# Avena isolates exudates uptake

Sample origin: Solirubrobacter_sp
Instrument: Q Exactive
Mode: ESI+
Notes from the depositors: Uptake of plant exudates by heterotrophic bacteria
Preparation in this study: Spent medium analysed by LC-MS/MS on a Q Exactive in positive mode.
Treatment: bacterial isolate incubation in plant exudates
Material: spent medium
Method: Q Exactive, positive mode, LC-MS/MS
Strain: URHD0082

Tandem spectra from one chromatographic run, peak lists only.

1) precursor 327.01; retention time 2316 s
add_peak(53.9834, 4)
add_peak(55.9275, 4)
add_peak(98.9851, 100)
add_peak(174.9927, 46)
add_peak(251.0005, 20)

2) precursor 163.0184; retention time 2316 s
add_peak(69.9085, 4)
add_peak(69.9257, 5)
add_peak(105.0344, 24)
add_peak(121.0080, 6)
add_peak(163.0188, 100)

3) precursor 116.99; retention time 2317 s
add_peak(56.9659, 13)
add_peak(58.0662, 38)
add_peak(59.0503, 12)
add_peak(59.0740, 40)
add_peak(70.0663, 62)
add_peak(71.9528, 6)
add_peak(88.0766, 75)
add_peak(98.9761, 100)
add_peak(116.9867, 90)

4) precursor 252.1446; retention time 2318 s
add_peak(59.0503, 4)
add_peak(69.0348, 3)
add_peak(98.9852, 41)
add_peak(104.1077, 47)
add_peak(212.8094, 5)
add_peak(235.2241, 4)
add_peak(252.1440, 100)

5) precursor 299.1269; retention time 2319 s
add_peak(79.0785, 5)
add_peak(89.9779, 4)
add_peak(130.9393, 41)
add_peak(153.0132, 6)
add_peak(187.0018, 100)
add_peak(243.0652, 10)

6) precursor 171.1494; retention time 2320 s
add_peak(72.0455, 31)
add_peak(83.0866, 8)
add_peak(89.0719, 54)
add_peak(171.1499, 100)

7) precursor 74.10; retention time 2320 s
add_peak(53.0033, 46)
add_peak(53.9985, 2)
add_peak(54.0068, 3)
add_peak(55.0554, 2)
add_peak(56.0503, 2)
add_peak(57.0346, 6)
add_peak(58.0424, 1)
add_peak(74.0975, 100)

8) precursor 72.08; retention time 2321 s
add_peak(53.0034, 18)
add_peak(55.0554, 1)
add_peak(64.9709, 1)
add_peak(72.0818, 100)

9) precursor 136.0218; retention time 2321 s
add_peak(69.0707, 3)
add_peak(81.0707, 19)
add_peak(95.0865, 18)
add_peak(136.0221, 100)

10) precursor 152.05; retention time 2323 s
add_peak(58.0663, 14)
add_peak(59.0741, 22)
add_peak(60.9343, 1)
add_peak(93.0710, 3)
add_peak(107.0863, 2)
add_peak(123.1022, 2)
add_peak(125.0597, 2)
add_peak(152.0478, 100)

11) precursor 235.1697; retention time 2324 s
add_peak(63.0415, 3)
add_peak(128.9541, 13)
add_peak(179.1067, 4)
add_peak(212.8198, 4)
add_peak(235.1702, 100)

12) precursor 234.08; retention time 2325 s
add_peak(74.8794, 13)
add_peak(112.0741, 12)
add_peak(128.9543, 44)
add_peak(144.9938, 100)
add_peak(175.0632, 10)
add_peak(179.1081, 9)
add_peak(234.0774, 90)

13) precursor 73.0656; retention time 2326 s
add_peak(53.0034, 35)
add_peak(53.9987, 1)
add_peak(55.0553, 1)
add_peak(73.0659, 100)

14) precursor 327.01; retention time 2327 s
add_peak(98.9850, 100)
add_peak(174.9925, 55)
add_peak(251.0008, 16)

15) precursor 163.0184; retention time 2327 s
add_peak(86.0628, 5)
add_peak(105.0345, 26)
add_peak(121.0091, 6)
add_peak(139.0189, 11)
add_peak(163.0190, 100)

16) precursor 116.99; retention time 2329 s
add_peak(56.9660, 15)
add_peak(58.0663, 39)
add_peak(59.0741, 43)
add_peak(70.0662, 38)
add_peak(71.9529, 12)
add_peak(88.0766, 87)
add_peak(98.9762, 100)
add_peak(116.9868, 75)

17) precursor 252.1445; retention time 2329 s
add_peak(59.0502, 5)
add_peak(60.9497, 3)
add_peak(98.9850, 35)
add_peak(104.1077, 47)
add_peak(132.1021, 8)
add_peak(198.1926, 3)
add_peak(252.1446, 100)

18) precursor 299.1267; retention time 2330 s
add_peak(57.0711, 4)
add_peak(72.9036, 4)
add_peak(89.8789, 4)
add_peak(130.9393, 41)
add_peak(153.0140, 9)
add_peak(187.0018, 100)
add_peak(243.0645, 21)

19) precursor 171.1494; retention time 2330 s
add_peak(72.0455, 28)
add_peak(83.0864, 7)
add_peak(89.0719, 49)
add_peak(171.1498, 100)

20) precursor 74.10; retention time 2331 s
add_peak(53.0033, 41)
add_peak(53.6208, 1)
add_peak(54.0067, 3)
add_peak(54.1437, 1)
add_peak(55.0553, 2)
add_peak(55.6252, 1)
add_peak(57.0346, 3)
add_peak(63.1843, 1)
add_peak(65.3290, 2)
add_peak(74.0975, 100)

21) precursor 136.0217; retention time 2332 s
add_peak(81.0707, 18)
add_peak(95.0864, 20)
add_peak(109.0651, 3)
add_peak(136.0221, 100)

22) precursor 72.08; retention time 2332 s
add_peak(53.0033, 22)
add_peak(55.0553, 2)
add_peak(57.0346, 1)
add_peak(72.0818, 100)

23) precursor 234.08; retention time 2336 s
add_peak(106.0161, 8)
add_peak(112.0742, 9)
add_peak(128.9540, 33)
add_peak(144.9937, 68)
add_peak(234.0771, 100)

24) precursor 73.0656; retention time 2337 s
add_peak(53.0033, 34)
add_peak(53.9985, 1)
add_peak(55.0553, 2)
add_peak(73.0658, 100)

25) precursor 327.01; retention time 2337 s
add_peak(98.9851, 100)
add_peak(125.9257, 4)
add_peak(128.9535, 6)
add_peak(174.9926, 50)
add_peak(235.7450, 5)
add_peak(251.0007, 20)

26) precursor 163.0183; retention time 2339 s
add_peak(66.9551, 4)
add_peak(94.0667, 5)
add_peak(105.0342, 22)
add_peak(135.0676, 5)
add_peak(139.0189, 6)
add_peak(163.0188, 100)

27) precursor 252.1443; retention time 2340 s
add_peak(59.0502, 3)
add_peak(98.9849, 31)
add_peak(104.1077, 40)
add_peak(252.1441, 100)

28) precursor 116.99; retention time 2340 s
add_peak(56.9658, 14)
add_peak(58.0663, 42)
add_peak(59.0503, 10)
add_peak(59.0741, 44)
add_peak(70.0662, 44)
add_peak(71.9529, 13)
add_peak(88.0766, 90)
add_peak(90.8886, 8)
add_peak(98.9764, 76)
add_peak(116.9868, 100)

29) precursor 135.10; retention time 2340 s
add_peak(56.9744, 34)
add_peak(91.0552, 66)
add_peak(107.0492, 50)
add_peak(107.0862, 100)
add_peak(116.9870, 64)
add_peak(132.9629, 42)

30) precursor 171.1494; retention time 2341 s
add_peak(72.0454, 30)
add_peak(83.0867, 6)
add_peak(89.0719, 55)
add_peak(114.9621, 3)
add_peak(171.1499, 100)

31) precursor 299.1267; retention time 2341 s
add_peak(57.0712, 6)
add_peak(64.9301, 4)
add_peak(130.9389, 48)
add_peak(161.0924, 4)
add_peak(187.0019, 100)
add_peak(198.9675, 4)
add_peak(243.0653, 10)

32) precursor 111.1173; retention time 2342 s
add_peak(53.0032, 6)
add_peak(55.0553, 34)
add_peak(69.0709, 100)
add_peak(83.0502, 7)

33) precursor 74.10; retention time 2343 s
add_peak(51.2902, 2)
add_peak(53.0033, 47)
add_peak(53.2063, 2)
add_peak(53.9986, 1)
add_peak(54.0065, 2)
add_peak(55.0555, 2)
add_peak(57.0345, 6)
add_peak(58.0423, 2)
add_peak(74.0975, 100)

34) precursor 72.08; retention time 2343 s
add_peak(53.0034, 19)
add_peak(53.9987, 1)
add_peak(55.0554, 1)
add_peak(58.0426, 1)
add_peak(72.0818, 100)

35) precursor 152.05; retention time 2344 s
add_peak(58.0662, 12)
add_peak(59.0741, 22)
add_peak(152.0479, 100)

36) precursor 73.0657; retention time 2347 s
add_peak(53.0034, 35)
add_peak(55.0554, 1)
add_peak(73.0658, 100)

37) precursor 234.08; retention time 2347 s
add_peak(51.9873, 8)
add_peak(54.0067, 6)
add_peak(88.0222, 10)
add_peak(112.0742, 19)
add_peak(128.9540, 35)
add_peak(144.9937, 57)
add_peak(162.8402, 8)
add_peak(234.0776, 100)

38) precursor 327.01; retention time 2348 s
add_peak(98.9850, 100)
add_peak(151.0634, 5)
add_peak(174.9925, 54)
add_peak(192.8604, 5)
add_peak(251.0007, 23)
add_peak(288.0399, 6)

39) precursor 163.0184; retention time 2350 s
add_peak(57.9760, 5)
add_peak(63.0844, 5)
add_peak(66.0403, 5)
add_peak(78.0014, 6)
add_peak(105.0344, 30)
add_peak(145.0641, 6)
add_peak(154.8123, 6)
add_peak(163.0189, 100)

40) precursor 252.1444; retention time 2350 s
add_peak(55.9296, 2)
add_peak(98.9848, 33)
add_peak(104.1079, 31)
add_peak(197.8307, 3)
add_peak(252.1448, 100)

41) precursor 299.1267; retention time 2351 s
add_peak(57.0710, 8)
add_peak(99.1054, 5)
add_peak(130.9390, 44)
add_peak(153.0144, 6)
add_peak(171.1803, 5)
add_peak(187.0020, 100)
add_peak(243.0643, 20)

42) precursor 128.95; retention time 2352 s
add_peak(55.0553, 58)
add_peak(62.9828, 100)
add_peak(69.0710, 32)
add_peak(83.0866, 22)

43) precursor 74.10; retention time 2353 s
add_peak(53.0033, 46)
add_peak(53.9984, 1)
add_peak(54.0067, 3)
add_peak(55.0554, 3)
add_peak(57.0347, 4)
add_peak(58.0425, 2)
add_peak(74.0975, 100)

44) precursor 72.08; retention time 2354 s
add_peak(53.0034, 18)
add_peak(53.9985, 1)
add_peak(55.0554, 1)
add_peak(72.0818, 100)

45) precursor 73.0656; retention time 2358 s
add_peak(53.0034, 35)
add_peak(53.9986, 2)
add_peak(55.0555, 1)
add_peak(73.0658, 100)

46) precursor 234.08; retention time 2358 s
add_peak(88.0222, 13)
add_peak(115.8736, 11)
add_peak(128.9540, 60)
add_peak(144.9937, 100)
add_peak(234.0766, 96)

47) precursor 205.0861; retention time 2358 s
add_peak(50.7503, 3)
add_peak(57.0710, 16)
add_peak(73.8625, 4)
add_peak(92.3890, 4)
add_peak(111.2309, 4)
add_peak(112.6189, 4)
add_peak(116.0537, 17)
add_peak(149.0238, 100)
add_peak(201.3910, 4)

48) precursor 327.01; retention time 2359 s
add_peak(89.0448, 4)
add_peak(98.9850, 100)
add_peak(108.0756, 5)
add_peak(174.9930, 43)
add_peak(196.1766, 5)
add_peak(251.0012, 21)

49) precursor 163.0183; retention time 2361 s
add_peak(64.0472, 5)
add_peak(86.0676, 5)
add_peak(105.0342, 25)
add_peak(115.0239, 5)
add_peak(133.0501, 4)
add_peak(139.0185, 10)
add_peak(163.0186, 100)

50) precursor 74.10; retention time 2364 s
add_peak(53.0034, 48)
add_peak(53.9987, 2)
add_peak(54.0067, 3)
add_peak(55.0553, 3)
add_peak(56.0509, 1)
add_peak(57.0347, 3)
add_peak(74.0975, 100)

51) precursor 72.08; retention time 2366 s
add_peak(53.0034, 21)
add_peak(53.9985, 1)
add_peak(55.0554, 2)
add_peak(72.0818, 100)

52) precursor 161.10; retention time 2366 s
add_peak(60.9033, 5)
add_peak(77.0702, 5)
add_peak(78.0850, 5)
add_peak(111.8983, 5)
add_peak(119.0197, 43)
add_peak(133.0656, 11)
add_peak(137.0314, 6)
add_peak(161.0968, 100)

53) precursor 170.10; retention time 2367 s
add_peak(72.0456, 16)
add_peak(83.0864, 3)
add_peak(89.0719, 31)
add_peak(92.0504, 2)
add_peak(170.0970, 100)

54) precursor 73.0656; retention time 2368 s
add_peak(53.0034, 33)
add_peak(53.9986, 1)
add_peak(55.0553, 2)
add_peak(58.0424, 2)
add_peak(73.0658, 100)

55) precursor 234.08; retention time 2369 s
add_peak(60.0360, 10)
add_peak(97.8578, 8)
add_peak(101.0910, 9)
add_peak(117.8710, 10)
add_peak(128.9540, 56)
add_peak(144.9935, 92)
add_peak(179.1073, 15)
add_peak(234.0774, 100)

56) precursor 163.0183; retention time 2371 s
add_peak(105.0344, 23)
add_peak(121.0089, 6)
add_peak(139.0186, 8)
add_peak(163.0186, 100)

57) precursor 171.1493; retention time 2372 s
add_peak(72.0455, 32)
add_peak(83.0866, 6)
add_peak(89.0719, 54)
add_peak(92.0504, 2)
add_peak(114.9616, 2)
add_peak(171.1498, 100)

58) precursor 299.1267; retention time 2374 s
add_peak(130.9391, 41)
add_peak(153.0136, 10)
add_peak(187.0016, 100)
add_peak(243.0652, 20)

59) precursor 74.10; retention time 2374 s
add_peak(53.0033, 53)
add_peak(54.0066, 4)
add_peak(55.0553, 2)
add_peak(57.0346, 4)
add_peak(74.0974, 100)

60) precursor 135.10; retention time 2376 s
add_peak(73.0660, 96)
add_peak(93.0710, 77)
add_peak(107.0501, 83)
add_peak(107.0863, 85)
add_peak(116.9869, 100)

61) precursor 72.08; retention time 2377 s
add_peak(53.0033, 19)
add_peak(55.0554, 1)
add_peak(72.0818, 100)

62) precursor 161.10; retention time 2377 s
add_peak(119.0197, 25)
add_peak(120.0207, 7)
add_peak(133.0654, 11)
add_peak(161.0967, 100)

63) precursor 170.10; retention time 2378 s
add_peak(65.9066, 2)
add_peak(72.0454, 15)
add_peak(83.0866, 3)
add_peak(89.0718, 42)
add_peak(93.0582, 3)
add_peak(170.0971, 100)

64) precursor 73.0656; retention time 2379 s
add_peak(53.0034, 32)
add_peak(55.0553, 2)
add_peak(57.0346, 1)
add_peak(73.0658, 100)

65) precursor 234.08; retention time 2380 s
add_peak(67.9001, 8)
add_peak(101.1179, 8)
add_peak(128.9543, 73)
add_peak(132.0160, 12)
add_peak(144.9938, 61)
add_peak(179.1062, 12)
add_peak(234.0771, 100)

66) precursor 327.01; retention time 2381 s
add_peak(98.9851, 100)
add_peak(105.0566, 5)
add_peak(110.8747, 5)
add_peak(174.9928, 45)
add_peak(244.9335, 5)
add_peak(251.0013, 23)

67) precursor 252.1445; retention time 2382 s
add_peak(60.0820, 4)
add_peak(69.0345, 6)
add_peak(98.9850, 48)
add_peak(104.1077, 44)
add_peak(132.1015, 4)
add_peak(153.1553, 4)
add_peak(252.1444, 100)

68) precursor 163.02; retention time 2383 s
add_peak(92.8821, 5)
add_peak(105.0343, 36)
add_peak(121.0089, 6)
add_peak(127.1669, 6)
add_peak(163.0186, 100)

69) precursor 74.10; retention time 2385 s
add_peak(53.0033, 46)
add_peak(54.0066, 3)
add_peak(55.0555, 1)
add_peak(55.6614, 1)
add_peak(57.0345, 7)
add_peak(62.6914, 1)
add_peak(74.0974, 100)

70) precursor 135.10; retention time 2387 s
add_peak(59.0500, 60)
add_peak(69.8994, 67)
add_peak(107.0864, 100)

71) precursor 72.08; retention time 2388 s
add_peak(53.0034, 14)
add_peak(55.0553, 1)
add_peak(72.0818, 100)

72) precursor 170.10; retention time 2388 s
add_peak(72.0454, 15)
add_peak(89.0719, 30)
add_peak(92.0504, 2)
add_peak(93.0586, 2)
add_peak(170.0970, 100)

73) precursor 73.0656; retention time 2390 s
add_peak(53.0034, 33)
add_peak(55.0554, 2)
add_peak(73.0658, 100)

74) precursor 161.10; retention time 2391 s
add_peak(119.0197, 30)
add_peak(133.0658, 15)
add_peak(133.1018, 7)
add_peak(161.0965, 100)

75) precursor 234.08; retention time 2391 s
add_peak(100.8703, 13)
add_peak(101.9944, 12)
add_peak(112.0742, 14)
add_peak(122.0533, 12)
add_peak(126.0677, 11)
add_peak(128.9540, 65)
add_peak(144.9935, 79)
add_peak(154.1913, 12)
add_peak(193.0662, 15)
add_peak(234.0774, 100)

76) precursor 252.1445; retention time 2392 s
add_peak(59.0502, 6)
add_peak(69.9711, 3)
add_peak(79.9871, 3)
add_peak(98.9850, 50)
add_peak(103.9285, 3)
add_peak(104.1079, 43)
add_peak(127.0576, 3)
add_peak(143.1839, 3)
add_peak(194.9632, 4)
add_peak(252.1443, 100)

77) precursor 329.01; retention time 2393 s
add_peak(69.0431, 3)
add_peak(69.9089, 4)
add_peak(75.0974, 4)
add_peak(98.9850, 100)
add_peak(163.8025, 5)
add_peak(174.9929, 38)
add_peak(176.9899, 17)
add_peak(252.9991, 8)
add_peak(265.7672, 4)

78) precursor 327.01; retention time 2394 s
add_peak(81.0250, 4)
add_peak(98.9850, 100)
add_peak(174.9930, 44)
add_peak(251.0001, 18)
add_peak(290.1329, 4)

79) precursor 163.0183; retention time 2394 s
add_peak(53.9955, 5)
add_peak(76.0312, 6)
add_peak(78.1024, 5)
add_peak(89.0605, 8)
add_peak(105.0343, 15)
add_peak(109.1383, 6)
add_peak(139.0190, 7)
add_peak(163.0187, 100)

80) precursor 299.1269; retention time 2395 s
add_peak(60.0771, 4)
add_peak(130.9390, 46)
add_peak(153.0147, 11)
add_peak(187.0019, 100)
add_peak(243.0641, 20)

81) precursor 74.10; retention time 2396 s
add_peak(53.0034, 42)
add_peak(57.0347, 3)
add_peak(57.7145, 1)
add_peak(70.7209, 2)
add_peak(74.0975, 100)

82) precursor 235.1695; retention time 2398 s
add_peak(57.0710, 4)
add_peak(69.8979, 3)
add_peak(128.9541, 22)
add_peak(143.8921, 3)
add_peak(170.0765, 3)
add_peak(179.1074, 7)
add_peak(193.0663, 3)
add_peak(204.1372, 3)
add_peak(235.1701, 100)

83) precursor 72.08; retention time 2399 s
add_peak(53.0034, 13)
add_peak(54.0020, 1)
add_peak(55.0554, 2)
add_peak(72.0818, 100)

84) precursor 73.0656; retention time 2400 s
add_peak(53.0034, 36)
add_peak(53.9986, 1)
add_peak(55.0553, 3)
add_peak(73.0658, 100)

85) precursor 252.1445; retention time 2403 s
add_peak(53.0069, 3)
add_peak(59.9461, 3)
add_peak(69.9062, 3)
add_peak(75.0209, 3)
add_peak(89.9104, 3)
add_peak(98.9850, 31)
add_peak(104.1077, 37)
add_peak(212.8087, 3)
add_peak(252.1445, 100)

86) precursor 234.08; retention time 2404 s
add_peak(128.9543, 81)
add_peak(144.9933, 80)
add_peak(172.0840, 10)
add_peak(205.1241, 15)
add_peak(234.0777, 100)

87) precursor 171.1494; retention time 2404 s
add_peak(72.0454, 21)
add_peak(83.0866, 7)
add_peak(89.0719, 56)
add_peak(114.9626, 2)
add_peak(171.1498, 100)

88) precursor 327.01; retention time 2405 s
add_peak(61.0705, 3)
add_peak(98.9851, 100)
add_peak(174.9928, 48)
add_peak(219.1881, 4)
add_peak(251.0007, 18)
add_peak(263.2267, 4)

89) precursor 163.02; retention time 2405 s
add_peak(98.9738, 5)
add_peak(104.9242, 5)
add_peak(105.0343, 36)
add_peak(111.0551, 6)
add_peak(139.0189, 9)
add_peak(163.0189, 100)

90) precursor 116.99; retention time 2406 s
add_peak(56.9660, 30)
add_peak(58.0663, 50)
add_peak(59.0502, 9)
add_peak(59.0741, 37)
add_peak(70.0662, 43)
add_peak(71.9529, 11)
add_peak(88.0766, 84)
add_peak(94.0750, 7)
add_peak(98.9762, 82)
add_peak(116.9866, 100)

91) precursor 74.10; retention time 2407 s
add_peak(53.0034, 36)
add_peak(53.2187, 1)
add_peak(54.0068, 2)
add_peak(55.2859, 1)
add_peak(56.0507, 1)
add_peak(57.0347, 3)
add_peak(69.6233, 1)
add_peak(72.5759, 1)
add_peak(74.0975, 100)

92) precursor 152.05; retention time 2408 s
add_peak(58.0662, 12)
add_peak(59.0741, 19)
add_peak(99.9399, 1)
add_peak(109.1019, 2)
add_peak(117.9742, 1)
add_peak(138.8323, 2)
add_peak(152.0478, 100)

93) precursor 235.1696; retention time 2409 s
add_peak(57.0711, 4)
add_peak(67.0354, 3)
add_peak(128.9541, 21)
add_peak(179.1079, 9)
add_peak(193.0662, 4)
add_peak(212.8133, 4)
add_peak(235.1698, 100)

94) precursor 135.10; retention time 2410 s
add_peak(63.9068, 25)
add_peak(93.0709, 41)
add_peak(107.0861, 100)
add_peak(114.1263, 28)

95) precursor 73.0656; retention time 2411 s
add_peak(53.0033, 32)
add_peak(53.9985, 2)
add_peak(55.0553, 2)
add_peak(58.0424, 1)
add_peak(73.0658, 100)

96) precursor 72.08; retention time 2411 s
add_peak(53.0033, 17)
add_peak(55.0553, 1)
add_peak(72.0818, 100)

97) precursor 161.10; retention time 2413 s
add_peak(119.0200, 11)
add_peak(133.0659, 8)
add_peak(137.0295, 11)
add_peak(142.9412, 7)
add_peak(161.0968, 100)

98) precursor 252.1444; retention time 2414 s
add_peak(50.2763, 3)
add_peak(63.1424, 3)
add_peak(80.4859, 4)
add_peak(81.5614, 3)
add_peak(98.9851, 47)
add_peak(104.1078, 42)
add_peak(124.6924, 4)
add_peak(143.4769, 4)
add_peak(252.1444, 100)

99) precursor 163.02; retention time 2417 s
add_peak(49.9990, 5)
add_peak(57.0713, 5)
add_peak(80.9307, 7)
add_peak(105.0346, 45)
add_peak(121.0084, 7)
add_peak(121.0174, 6)
add_peak(163.0189, 100)

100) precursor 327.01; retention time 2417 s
add_peak(98.9850, 100)
add_peak(117.9929, 7)
add_peak(157.7981, 6)
add_peak(174.9930, 63)
add_peak(212.8245, 6)
add_peak(251.0010, 22)
add_peak(275.7982, 6)
